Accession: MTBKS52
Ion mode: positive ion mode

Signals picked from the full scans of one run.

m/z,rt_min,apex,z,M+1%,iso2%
284.104,2.04,1.3e2,-,-,-
133.108,2.04,6.8e1,-,-,-
132.099,2.05,4.7e2,-,-,-
152.057,2.05,2.0e2,-,-,-
141.960,2.08,5.8e1,-,-,-
141.963,2.13,5.3e1,-,-,-
261.146,2.19,7.7e1,-,-,-
130.967,2.19,4.8e1,-,-,-
141.959,2.25,5.4e1,-,-,-
141.961,2.30,5.9e1,-,-,-
113.965,2.44,5.6e1,-,-,-
158.963,2.52,1.2e2,-,-,-
121.085,2.55,8.6e1,-,-,-
131.050,2.55,4.7e1,-,-,-
120.077,2.55,5.6e2,-,-,-
167.088,2.56,9.7e1,-,-,-
128.952,2.58,5.2e1,-,-,-
368.098,2.61,4.5e1,-,-,-
384.114,2.64,8.6e1,-,-,-
220.119,2.71,2.6e2,-,-,-
219.135,2.73,1.3e2,-,-,-
141.961,2.83,5.0e1,-,-,-
128.954,2.88,4.4e1,1,7,-
474.175,2.93,2.9e2,-,-,-
141.959,2.93,5.3e1,-,-,-
113.965,2.95,6.4e1,-,-,-
239.150,3.03,2.6e2,1,13,-
261.131,3.03,1.3e2,-,-,-
277.110,3.03,5.1e1,-,-,-
141.961,3.03,4.9e1,-,-,-
501.121,3.05,9.3e1,-,-,-
141.958,3.05,4.3e1,-,-,-
235.146,3.09,1.6e2,-,-,-
128.952,3.11,5.2e1,-,-,-
229.157,3.12,6.1e1,-,-,-
448.194,3.14,3.4e2,1,26,-
205.097,3.20,2.7e2,-,-,-
189.074,3.20,1.2e2,-,-,-
483.046,3.22,5.5e1,-,-,-
561.245,3.26,1.8e2,-,-,-
359.226,3.30,6.2e1,-,-,-
283.174,3.33,3.6e2,-,-,-
321.135,3.33,4.9e1,-,-,-
305.164,3.34,1.0e2,-,-,-
231.171,3.35,1.6e2,-,-,-
130.968,3.37,6.6e1,-,-,-
147.044,3.42,6.3e1,1,14,-
113.965,3.45,5.6e1,-,-,-
611.160,3.50,7.4e1,-,-,-
563.135,3.59,7.0e1,-,-,-
634.054,3.59,5.0e1,-,-,-
581.143,3.60,4.2e3,-,-,-
327.202,3.60,2.3e2,-,-,-
1161.291,3.60,1.3e2,-,-,-
613.138,3.60,6.3e1,-,-,-
1215.202,3.60,5.5e1,-,-,-
608.609,3.60,4.5e1,-,-,-
582.154,3.61,1.2e3,1,36,-
436.176,3.63,9.4e1,-,-,-
438.190,3.63,6.7e1,-,-,-
177.056,3.64,8.8e1,-,-,-
595.164,3.78,2.0e2,-,-,-
265.156,3.78,7.2e1,-,-,-
128.954,3.78,5.5e1,-,-,-
406.174,3.79,6.2e1,-,-,-
580.133,3.81,7.5e1,-,-,-
563.144,3.81,5.3e1,-,-,-
681.081,3.81,4.4e1,1,21,-
680.062,3.81,4.6e1,-,-,-
388.253,3.83,1.9e2,-,-,-
393.207,3.83,6.1e1,-,-,-
408.176,3.85,4.5e1,-,-,-
581.146,3.86,3.7e3,1,33,10
580.144,3.86,8.1e1,-,-,-
563.133,3.86,7.9e1,-,-,-
1161.283,3.86,7.6e1,-,-,-
603.137,3.86,5.2e1,-,-,-
1161.310,3.86,6.4e1,-,-,-
565.146,3.88,4.8e3,-,-,-
566.157,3.88,1.8e3,1,28,-
547.145,3.88,1.5e2,-,-,-
233.086,3.89,8.2e1,-,-,-
665.083,3.92,1.6e2,-,-,-
666.074,3.92,4.7e1,-,-,-
667.083,3.92,4.4e1,-,-,-
612.164,3.92,2.4e3,1,30,8
664.073,3.92,1.9e2,-,-,-
610.149,3.92,1.6e2,-,-,-
449.110,3.92,1.3e2,-,-,-
643.150,3.92,1.1e2,1,40,-
1221.316,3.92,1.0e2,-,-,-
1276.225,3.92,5.4e1,-,-,-
1274.219,3.93,1.0e2,-,-,-
640.270,3.97,7.1e1,2,54,-
595.166,3.99,2.1e2,1,35,9
581.147,4.00,7.8e1,-,-,-
113.967,4.01,6.3e1,1,14,-
141.960,4.01,4.4e1,-,-,-
209.155,4.02,7.9e1,-,-,-
653.313,4.03,5.1e1,-,-,-
